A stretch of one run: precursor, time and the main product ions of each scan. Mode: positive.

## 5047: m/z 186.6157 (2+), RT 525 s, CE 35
peak_mz;Rel. Int.
70.0658;100
72.0814;14
84.0448;15
84.0813;36
88.0220;39
96.0445;11
101.0712;13
127.0866;35
128.0706;14
129.1023;16
141.0657;38
141.1021;33
147.1127;22
155.0812;12
170.0812;28
203.9725;25
301.1866;19
304.8726;29

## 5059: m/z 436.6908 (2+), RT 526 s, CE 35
peak_mz;Rel. Int.
70.0659;70
84.0814;20
86.0607;44
100.0761;12
127.0868;14
129.1025;15
130.0501;21
149.0234;12
159.0766;13
175.1191;54
189.0872;100
216.1231;10
238.0708;17
266.1141;12
274.1877;24
316.1986;24
335.1718;9
400.2193;31

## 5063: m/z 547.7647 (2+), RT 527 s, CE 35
peak_mz;Rel. Int.
127.0868;26
141.1022;17
147.0765;39
155.0814;29
169.0971;28
171.0762;24
305.6510;20
315.1784;21
343.1727;58
390.6850;21
485.2419;26
513.2417;77
514.2455;19
582.2874;28
752.3674;41
753.3704;18
780.3630;100
781.3651;44

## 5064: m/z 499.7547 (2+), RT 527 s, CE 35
peak_mz;Rel. Int.
70.0658;100
72.0815;6
84.0450;8
86.0606;9
86.0971;16
102.0554;7
110.0717;9
127.0869;60
129.1025;10
136.0758;9
155.0816;49
187.1078;52
188.1110;7
226.1190;11
244.1295;15
773.3911;10
812.3998;7
844.4279;7

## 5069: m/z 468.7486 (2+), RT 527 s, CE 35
peak_mz;Rel. Int.
70.0658;79
86.0605;16
86.0970;44
127.0868;90
129.1022;17
132.1020;24
143.0814;14
155.0816;100
171.0764;12
183.1494;18
240.1704;14
258.1101;17
268.1654;13
306.6577;21
499.2618;14
612.3093;34
669.3314;52
670.3340;20

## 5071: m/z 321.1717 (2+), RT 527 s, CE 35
peak_mz;Rel. Int.
60.0452;19
69.0706;20
70.0658;100
83.0861;18
84.0813;17
95.0860;19
97.1017;22
127.0867;24
129.1026;23
175.1189;19
203.2598;18
235.1206;27
249.1449;38
284.1451;22
303.3044;21
304.8682;21
329.1931;32
400.2304;41

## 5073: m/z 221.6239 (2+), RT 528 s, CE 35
peak_mz;Rel. Int.
58.0659;23
68.0503;12
70.0659;28
72.0814;27
84.0813;26
86.0606;100
110.0716;12
119.0493;21
127.0869;13
129.1021;24
143.0815;19
156.0769;14
158.0924;10
175.1192;41
178.1227;27
221.6241;16
272.1719;21
329.1936;46

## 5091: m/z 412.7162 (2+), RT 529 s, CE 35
peak_mz;Rel. Int.
70.0658;100
84.0814;29
86.0606;38
101.0713;33
110.0715;25
127.0868;17
129.0658;16
129.1024;61
143.0814;26
155.0812;16
156.0767;14
171.0763;26
226.1550;26
263.6528;13
301.1865;18
348.6872;54
358.2085;18
396.1878;16

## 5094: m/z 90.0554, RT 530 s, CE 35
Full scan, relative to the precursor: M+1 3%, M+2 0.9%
peak_mz;Rel. Int.
72.0814;100
73.9811;13
77.0573;12
90.0555;74

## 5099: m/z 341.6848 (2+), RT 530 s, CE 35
peak_mz;Rel. Int.
70.0658;100
101.0714;13
115.0869;13
127.0867;19
129.0660;9
155.0815;12
175.1190;11
226.1187;10
255.1450;9
269.1421;7
277.6559;36
278.1575;11
306.1667;6
329.1929;33
411.2459;9
439.2412;30
440.2207;10
457.2516;22

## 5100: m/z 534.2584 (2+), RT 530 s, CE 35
peak_mz;Rel. Int.
84.0814;27
127.0868;100
129.1024;81
132.0659;15
141.1025;15
155.0815;91
186.1237;32
191.0666;13
197.1033;13
208.1082;16
226.1186;37
229.1183;75
283.1402;17
487.2259;29
615.2856;16
783.3745;12
840.3949;21
842.4017;14

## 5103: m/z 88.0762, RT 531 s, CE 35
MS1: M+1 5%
peak_mz;Rel. Int.
70.0657;3
72.0451;1
88.0762;100

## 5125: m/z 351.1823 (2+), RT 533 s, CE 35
peak_mz;Rel. Int.
68.0503;11
70.0658;34
72.0815;11
84.0814;12
86.0606;72
86.0970;53
143.0816;13
143.1180;89
171.0765;17
171.1129;11
202.4487;27
232.1401;15
266.1296;100
266.6310;27
304.8662;21
361.1825;10
418.2040;48
531.2521;25

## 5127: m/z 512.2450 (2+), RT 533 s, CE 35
peak_mz;Rel. Int.
84.0813;40
86.0607;38
86.0971;32
110.0716;44
112.0872;30
127.0867;56
129.1024;41
141.1022;29
155.0817;50
169.0972;39
171.0767;56
244.1291;100
315.1786;30
343.1720;32
414.2000;29
485.2474;33
780.3644;82
781.3655;34

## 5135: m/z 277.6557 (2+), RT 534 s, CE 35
peak_mz;Rel. Int.
70.0658;100
127.0867;78
140.0819;4
141.1023;6
155.0815;32
158.0924;5
175.1189;17
212.1393;5
215.1141;4
249.1451;16
255.1450;22
272.1715;5
312.1660;11
329.1930;23
330.1967;4
383.2032;7
400.2301;77
401.2324;14

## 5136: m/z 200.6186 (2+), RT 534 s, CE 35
peak_mz;Rel. Int.
70.0658;57
90.0555;8
101.0714;34
112.0873;10
116.0708;14
127.0867;15
129.0661;22
136.5896;24
140.0821;7
155.0814;16
158.0923;13
175.1190;100
215.1141;10
255.1452;12
272.1717;45
312.1665;9
329.1931;51
330.1965;8

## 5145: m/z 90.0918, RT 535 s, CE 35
peak_mz;Rel. Int.
72.0814;100
88.0995;11
90.0919;59

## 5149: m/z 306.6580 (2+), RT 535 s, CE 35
peak_mz;Rel. Int.
70.0658;100
84.0814;11
86.0607;10
110.0714;8
127.0868;41
129.1024;10
132.0657;18
146.0270;8
155.0815;10
175.1191;25
189.0871;7
272.1715;8
278.1479;14
289.1346;7
304.8679;7
329.1933;22
440.2246;11
458.2358;15

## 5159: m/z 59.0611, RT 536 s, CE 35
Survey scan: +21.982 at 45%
peak_mz;Rel. Int.
54.1638;1
56.9748;1
59.0612;100

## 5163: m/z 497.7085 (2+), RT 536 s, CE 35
peak_mz;Rel. Int.
70.0658;100
84.0450;31
86.0607;13
102.0554;38
127.0869;20
130.0500;13
155.0816;12
165.1025;25
171.0766;20
187.0715;59
205.0817;19
226.1187;16
266.1134;19
268.1291;11
333.1557;20
379.1610;12
408.1880;14
436.1825;23

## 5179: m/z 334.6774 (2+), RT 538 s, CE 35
peak_mz;Rel. Int.
70.0659;100
84.0814;35
87.0558;12
110.0716;8
115.0871;22
127.0866;15
129.1025;26
130.1056;14
155.0814;7
175.1193;28
226.1185;11
269.1428;8
277.6562;39
312.1665;8
317.2835;13
329.1932;42
440.2242;15
457.2505;23

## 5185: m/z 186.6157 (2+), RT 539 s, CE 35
peak_mz;Rel. Int.
60.0816;19
70.0659;100
84.0449;12
84.0813;43
88.0220;36
115.0870;16
127.0325;61
127.0867;38
129.1024;43
130.0864;13
140.0707;17
140.1072;63
141.0660;11
147.1132;15
175.1188;20
202.0302;44
202.0417;21
304.8770;52

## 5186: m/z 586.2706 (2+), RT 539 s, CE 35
peak_mz;Rel. Int.
115.0870;7
127.0868;39
129.1022;9
155.0816;31
171.0766;7
187.1079;100
188.1114;7
226.1188;7
227.1029;5
244.1293;33
288.1194;5
760.3221;9
900.4174;12
901.4215;5
928.4157;8
957.4387;7
985.4348;23
986.4367;10

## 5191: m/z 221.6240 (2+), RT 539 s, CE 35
peak_mz;Rel. Int.
58.0660;16
70.0659;23
84.0814;17
86.0607;100
119.0494;14
129.1023;16
143.0817;28
162.0218;12
162.0553;12
175.1189;45
178.1229;24
180.0325;17
203.2669;21
204.0652;27
221.6245;15
272.1721;22
304.8795;19
329.1927;48

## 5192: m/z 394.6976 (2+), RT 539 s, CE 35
peak_mz;Rel. Int.
65.4014;8
70.0658;41
72.0812;8
84.0814;11
86.0606;78
86.0970;37
129.1026;10
143.0815;11
143.1180;63
171.0767;13
206.2029;12
304.8694;12
309.6457;100
310.1475;32
311.1230;13
448.2144;11
505.2358;28
586.6603;8

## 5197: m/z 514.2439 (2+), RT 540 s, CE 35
peak_mz;Rel. Int.
84.0814;11
86.0605;9
104.1073;20
127.0868;35
129.1024;26
155.0814;28
187.1078;100
202.7450;18
226.1551;16
244.1290;34
258.1102;24
304.8680;20
343.2343;9
616.2697;14
756.3653;10
784.3597;12
841.3801;18
842.3793;9

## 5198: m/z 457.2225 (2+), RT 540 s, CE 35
peak_mz;Rel. Int.
70.0658;100
74.0607;15
84.0813;15
102.0553;15
120.0657;45
127.0867;20
129.1024;40
155.0816;13
175.1191;11
186.1237;19
191.0661;10
212.0947;10
242.1134;9
244.1656;13
255.1452;16
304.8718;11
393.1918;17
393.6934;10

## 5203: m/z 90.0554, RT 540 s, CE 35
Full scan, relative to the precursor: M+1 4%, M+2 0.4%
peak_mz;Rel. Int.
53.0564;15
63.0287;16
71.0246;19
72.0815;70
90.0554;100

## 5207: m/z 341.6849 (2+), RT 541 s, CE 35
peak_mz;Rel. Int.
70.0658;100
101.0714;10
115.0870;10
127.0868;18
129.0660;7
147.0764;9
155.0815;11
175.1190;10
197.1035;7
226.1187;8
244.1294;12
277.6557;26
329.1928;19
354.2244;8
382.2191;8
411.2465;18
439.2413;45
457.2525;15

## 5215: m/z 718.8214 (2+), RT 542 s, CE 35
peak_mz;Rel. Int.
143.0815;36
155.0817;31
169.0972;37
171.0765;84
244.1291;99
268.1289;34
414.1982;66
448.1988;25
511.2514;100
628.2669;47
654.7924;47
655.2955;28
681.3199;57
728.3314;28
756.3273;72
798.3388;32
926.3963;37
1193.5223;27

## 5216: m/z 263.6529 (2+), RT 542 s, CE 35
peak_mz;Rel. Int.
70.0658;100
84.0813;25
110.0716;26
127.0866;70
128.0707;55
129.1024;19
147.1128;17
155.0816;30
173.0923;14
191.1026;19
200.0914;24
217.0646;13
219.1742;14
235.1426;20
244.1656;28
301.1875;25
304.8719;16
372.2246;42

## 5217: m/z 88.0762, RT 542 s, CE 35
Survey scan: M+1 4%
peak_mz;Rel. Int.
62.9762;1
67.9921;1
70.0658;2
72.0451;1
88.0762;100

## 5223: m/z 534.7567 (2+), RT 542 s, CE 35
peak_mz;Rel. Int.
86.0606;7
127.0867;50
129.1025;21
132.0658;20
155.0815;51
197.1040;12
226.1189;11
229.1185;100
230.1219;8
286.1402;12
299.0620;11
415.2424;7
487.2256;35
488.2271;7
615.2861;9
783.3735;10
840.3942;27
841.3999;11

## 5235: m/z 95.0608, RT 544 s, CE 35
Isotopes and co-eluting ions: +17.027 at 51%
peak_mz;Rel. Int.
62.9024;5
62.9184;5
68.0502;13
69.0454;10
84.0528;5
92.0071;5
95.0608;100

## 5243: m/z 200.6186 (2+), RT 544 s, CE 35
peak_mz;Rel. Int.
70.0658;69
83.0611;14
84.0450;50
90.0556;30
101.0714;36
102.0554;20
127.0867;23
129.0662;17
129.1024;14
136.5897;23
155.0816;27
158.0923;16
175.1188;100
184.0901;31
204.8525;16
255.1454;15
272.1714;52
329.1931;56

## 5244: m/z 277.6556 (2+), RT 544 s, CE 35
peak_mz;Rel. Int.
70.0658;100
115.0868;5
127.0867;65
140.0817;4
141.1022;6
155.0815;25
158.0925;5
175.1190;17
212.1393;4
215.1139;4
249.1454;10
255.1452;22
272.1724;5
312.1663;9
329.1929;19
383.2037;5
400.2301;55
401.2333;9

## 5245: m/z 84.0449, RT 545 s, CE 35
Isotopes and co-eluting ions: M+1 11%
peak_mz;Rel. Int.
56.0503;51
56.9554;3
76.1028;4
84.0450;100

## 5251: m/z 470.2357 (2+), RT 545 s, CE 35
peak_mz;Rel. Int.
70.0658;100
86.0607;26
90.0555;18
127.0867;14
129.1023;15
147.0765;31
155.0816;16
171.0766;20
197.1031;23
214.1299;14
244.1293;17
361.6824;16
427.2409;20
455.2370;19
470.2365;16
597.3110;15
625.3034;34
626.3071;15

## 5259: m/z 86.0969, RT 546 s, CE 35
peak_mz;Rel. Int.
58.0660;11
68.0501;54
69.0342;100
83.8810;7
86.0968;16

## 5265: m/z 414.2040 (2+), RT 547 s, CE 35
peak_mz;Rel. Int.
70.0658;100
84.0812;16
86.0606;17
86.0969;49
90.0555;12
110.0716;14
120.0810;40
127.0868;23
129.1022;33
147.1127;10
155.0815;16
187.1074;23
226.1548;29
233.1648;28
244.1655;25
283.6859;25
414.2088;18
566.3651;18

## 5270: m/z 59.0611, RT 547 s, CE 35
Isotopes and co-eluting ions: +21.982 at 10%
peak_mz;Rel. Int.
52.1956;1
59.0612;100

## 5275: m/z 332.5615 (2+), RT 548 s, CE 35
peak_mz;Rel. Int.
70.0658;5
84.0814;38
97.0289;14
101.1077;4
123.0555;100
124.0588;5
128.0707;7
129.1024;26
136.0618;99
147.1130;5
159.0917;4
173.0923;8
202.1073;4
232.0829;6
244.1326;6
316.1650;6
348.0708;9
428.0373;9

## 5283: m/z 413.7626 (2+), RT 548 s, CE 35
peak_mz;Rel. Int.
70.0658;100
84.0814;11
86.0605;23
86.0970;43
90.0555;12
110.0717;15
120.0810;33
127.0868;34
129.1023;40
147.1129;10
155.0818;19
171.0764;11
187.1083;20
226.1550;23
233.1647;23
244.1653;25
283.6870;11
566.3664;17

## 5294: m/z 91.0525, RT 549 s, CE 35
peak_mz;Rel. Int.
53.0023;80
76.9594;88
83.9421;100

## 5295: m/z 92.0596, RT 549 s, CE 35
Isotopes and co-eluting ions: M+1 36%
peak_mz;Rel. Int.
71.0692;81
73.0848;92
77.0245;78
83.1113;78
92.0596;100

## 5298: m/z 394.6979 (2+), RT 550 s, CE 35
peak_mz;Rel. Int.
68.0502;7
70.0658;13
86.0606;74
86.0969;33
143.0818;12
143.1180;68
144.1213;7
171.0763;14
202.9458;8
202.9567;7
227.1138;7
304.8787;12
309.6456;100
310.1469;30
448.2148;10
505.2357;26
506.2387;8
618.2848;9

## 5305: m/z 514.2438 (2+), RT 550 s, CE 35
peak_mz;Rel. Int.
84.0814;9
127.0868;32
129.1023;12
141.1022;6
155.0815;36
156.0852;5
187.1078;100
188.1113;8
197.1033;5
226.1188;8
244.1292;31
616.2667;15
712.3345;5
756.3605;10
784.3579;14
785.3610;6
841.3799;20
842.3817;11

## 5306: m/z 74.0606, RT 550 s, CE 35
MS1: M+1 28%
peak_mz;Rel. Int.
50.5191;10
56.0503;98
56.3342;9
57.0343;22
60.7122;10
65.6554;13
71.2510;9
71.2769;10
74.0607;100

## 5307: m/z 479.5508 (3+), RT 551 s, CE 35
peak_mz;Rel. Int.
101.0714;37
110.0716;21
127.0866;19
129.0660;30
129.1023;32
149.0233;66
155.0818;22
169.0974;22
171.0764;21
173.0919;18
223.0636;24
244.1296;22
299.0618;37
448.1997;44
533.2332;100
533.7353;54
600.2742;19
798.3357;26

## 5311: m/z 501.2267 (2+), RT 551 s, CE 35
peak_mz;Rel. Int.
70.0658;62
86.0606;46
110.0716;25
129.1022;27
143.0816;22
145.0608;43
156.0769;52
171.0765;33
173.0558;100
199.0715;23
202.9738;23
299.1345;23
304.8644;22
379.6842;78
380.1850;39
645.3140;31
758.3616;56
759.3623;26

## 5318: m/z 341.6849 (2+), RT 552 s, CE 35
peak_mz;Rel. Int.
70.0658;100
101.0713;9
110.0717;27
115.0870;8
127.0868;18
155.0816;12
156.0768;29
164.0815;7
213.1235;8
226.1185;9
244.1296;8
277.6558;25
278.1581;9
329.1931;18
382.2194;7
411.2462;11
439.2418;31
457.2515;8

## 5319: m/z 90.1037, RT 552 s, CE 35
peak_mz;Rel. Int.
54.2775;93
54.2791;83
56.1653;81
56.2606;72
56.2642;76
56.2687;79
56.2704;71
57.7742;80
58.3017;86
58.3737;82
60.5879;85
60.5916;95
62.7958;74
72.0814;100

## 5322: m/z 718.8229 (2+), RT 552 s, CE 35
peak_mz;Rel. Int.
143.0816;26
155.0816;23
169.0972;33
171.0764;67
244.1293;100
268.1289;24
339.1664;22
414.1982;62
448.1993;21
511.2514;92
628.2686;51
654.7941;90
655.2957;52
681.3198;53
756.3270;50
798.3378;42
926.3961;26
1065.4617;22

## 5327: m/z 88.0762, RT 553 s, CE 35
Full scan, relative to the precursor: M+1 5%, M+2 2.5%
peak_mz;Rel. Int.
59.9717;1
67.9242;1
68.0326;1
70.0658;1
71.0497;1
72.0450;1
76.9574;1
88.0763;100

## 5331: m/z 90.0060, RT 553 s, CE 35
peak_mz;Rel. Int.
62.9561;93
65.8868;96
68.0678;93
84.0715;100

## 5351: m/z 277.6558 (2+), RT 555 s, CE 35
peak_mz;Rel. Int.
70.0658;100
84.0814;7
127.0867;64
129.1025;13
130.0500;7
141.1018;7
148.0604;15
155.0816;25
156.0771;9
158.0925;6
175.1189;16
211.0714;7
249.1455;15
255.1448;17
272.1719;6
329.1928;21
400.2302;62
401.2327;11

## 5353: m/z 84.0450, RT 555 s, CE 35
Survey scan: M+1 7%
peak_mz;Rel. Int.
56.0503;37
76.8747;2
84.0450;100

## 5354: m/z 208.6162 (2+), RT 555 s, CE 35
peak_mz;Rel. Int.
60.0451;46
70.0658;23
72.0815;8
87.0447;64
115.0869;7
117.0661;17
123.0555;100
129.1023;10
136.5896;11
139.0865;17
145.0609;7
175.1190;44
202.2820;10
202.2937;8
272.1717;23
304.8568;7
304.8757;20
329.1927;19

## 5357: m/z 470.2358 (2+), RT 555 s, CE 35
peak_mz;Rel. Int.
70.0658;100
86.0606;22
90.0555;24
141.1022;13
147.0765;47
169.0972;15
171.0764;27
197.1034;35
214.1298;19
315.1662;14
361.6826;28
397.2013;18
427.2412;29
455.2359;32
485.2356;15
597.3099;22
625.3051;53
626.3078;19

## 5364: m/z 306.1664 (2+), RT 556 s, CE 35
peak_mz;Rel. Int.
70.0658;100
84.0813;6
110.0714;6
115.0867;7
127.0868;55
129.1022;6
132.0658;8
155.0815;20
159.0764;10
175.1188;11
189.0872;11
203.6843;16
215.1139;7
312.1666;10
329.1930;12
386.2149;14
457.2526;33
458.2553;6

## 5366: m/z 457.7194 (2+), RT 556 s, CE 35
peak_mz;Rel. Int.
70.0658;100
84.0814;20
120.0659;25
127.0868;22
129.1022;29
141.0661;20
155.0817;19
159.0767;27
169.0608;35
184.0904;27
187.0714;20
189.0872;29
229.1298;28
230.0958;36
255.1461;26
285.6530;32
440.2257;27
570.2997;17

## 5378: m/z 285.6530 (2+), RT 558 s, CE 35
peak_mz;Rel. Int.
70.0658;100
84.0451;8
110.0716;22
112.0872;13
115.0869;12
116.0709;27
127.0868;49
154.0611;16
155.0816;18
158.0925;9
175.1191;19
227.1026;23
252.0979;15
255.1450;15
257.1427;10
269.1243;16
329.1933;12
416.2251;46

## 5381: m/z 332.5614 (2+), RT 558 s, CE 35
peak_mz;Rel. Int.
84.0813;3
97.0288;12
106.0292;3
123.0555;100
124.0588;6
129.1024;3
136.0618;88
137.0652;3
232.0828;5
348.0702;9
428.0370;6

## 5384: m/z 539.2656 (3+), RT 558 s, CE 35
peak_mz;Rel. Int.
127.0868;50
129.1025;67
143.0817;55
155.0816;45
171.0764;89
244.1655;100
295.6564;49
301.1874;95
372.2243;67
442.7271;54
443.2295;48
501.2518;69
528.3137;53
643.3406;73
694.8474;44
695.3484;42
704.3470;61
771.3978;65

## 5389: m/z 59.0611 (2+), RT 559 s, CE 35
peak_mz;Rel. Int.
53.8252;1
57.0836;1
59.0612;100
62.8192;1
62.8519;1
63.6137;1
65.2596;1
65.2616;1
65.3262;1
65.3617;1
65.4028;1
70.7486;1
70.7662;1
73.7970;1
73.8367;1
80.4020;1
87.8018;1
92.6966;1

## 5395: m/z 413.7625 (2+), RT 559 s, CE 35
peak_mz;Rel. Int.
70.0658;100
84.0814;20
86.0606;11
86.0970;55
110.0715;12
120.0810;45
127.0868;52
129.1024;35
155.0816;23
156.0769;9
171.0763;13
187.1078;11
226.1548;39
233.1649;36
244.1657;33
283.6870;11
323.2079;10
566.3660;24

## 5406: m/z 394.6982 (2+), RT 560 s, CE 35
peak_mz;Rel. Int.
68.0502;9
70.0658;33
84.0815;14
86.0606;65
86.0970;38
115.0868;8
129.1026;10
143.0815;11
143.1180;59
171.0764;9
175.1191;10
202.2082;13
202.2202;15
304.8655;22
304.8868;10
309.6456;100
310.1469;32
505.2361;32

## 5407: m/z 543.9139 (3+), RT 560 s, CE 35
peak_mz;Rel. Int.
136.0619;100
145.0609;70
155.0817;39
171.0765;70
173.0560;50
244.1292;52
244.1657;52
301.1871;39
329.1930;58
372.1967;41
372.2247;46
460.2339;70
628.8173;52
671.8295;44
672.3326;43
729.3436;68
729.8447;54
743.3873;59

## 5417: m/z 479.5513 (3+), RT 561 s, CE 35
peak_mz;Rel. Int.
101.0714;32
129.0660;27
129.1025;29
143.0816;19
155.0816;19
171.0762;27
202.4558;25
244.1293;26
299.0625;27
304.8770;26
399.6720;18
448.1994;37
448.6999;21
533.2334;100
533.7350;57
628.2692;21
798.3376;38
799.3406;18

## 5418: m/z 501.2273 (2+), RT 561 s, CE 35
peak_mz;Rel. Int.
70.0658;94
84.0451;44
84.0814;33
86.0606;93
101.0713;37
129.1025;43
145.0609;27
171.0765;38
173.0558;100
199.0715;36
202.8065;37
299.1352;35
304.8800;27
379.6833;50
380.1853;41
645.3137;29
758.3628;53
759.3633;28

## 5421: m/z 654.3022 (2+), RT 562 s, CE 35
peak_mz;Rel. Int.
115.0870;26
127.0868;42
129.0661;31
155.0816;55
169.0609;53
171.0764;100
186.0877;37
260.1240;89
268.1295;34
357.1764;95
514.2371;63
524.7443;29
624.2991;32
766.3455;27
951.4272;63
952.4271;28
1122.5229;52
1123.5157;28

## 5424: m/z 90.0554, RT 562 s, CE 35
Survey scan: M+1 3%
peak_mz;Rel. Int.
62.9470;19
76.9635;14
90.0556;100
90.0583;20

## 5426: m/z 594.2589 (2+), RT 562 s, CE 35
peak_mz;Rel. Int.
84.0450;20
86.0605;32
102.0555;22
127.0503;19
129.1024;25
141.0656;36
159.0764;43
171.0766;39
173.0560;27
187.0714;22
202.9659;24
284.0879;17
299.1348;30
304.8757;28
379.6843;30
645.3140;17
758.3628;100
759.3619;44

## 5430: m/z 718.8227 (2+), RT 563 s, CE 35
peak_mz;Rel. Int.
127.0868;23
141.1023;25
143.0815;24
155.0815;26
169.0972;40
171.0765;60
244.1292;100
268.1290;25
414.1982;66
511.2509;80
628.2677;51
654.7943;91
655.2953;64
681.3192;61
756.3264;44
798.3380;35
926.3966;28
1065.4604;24

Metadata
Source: Bacteroides thetaiotaomicron
Mass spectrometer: Thermo Q-Exactive HF
Study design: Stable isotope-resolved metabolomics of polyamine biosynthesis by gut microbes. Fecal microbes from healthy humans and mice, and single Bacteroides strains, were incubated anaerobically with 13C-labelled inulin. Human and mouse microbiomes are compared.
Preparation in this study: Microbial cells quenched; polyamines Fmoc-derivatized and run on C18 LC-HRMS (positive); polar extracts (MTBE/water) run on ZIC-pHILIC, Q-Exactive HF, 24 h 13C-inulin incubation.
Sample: method: HILIC-HRMS; treatment: 13C-labelled inulin tracer; time: 24 h; material: microbial cells; strain: ATCC 29148
Study: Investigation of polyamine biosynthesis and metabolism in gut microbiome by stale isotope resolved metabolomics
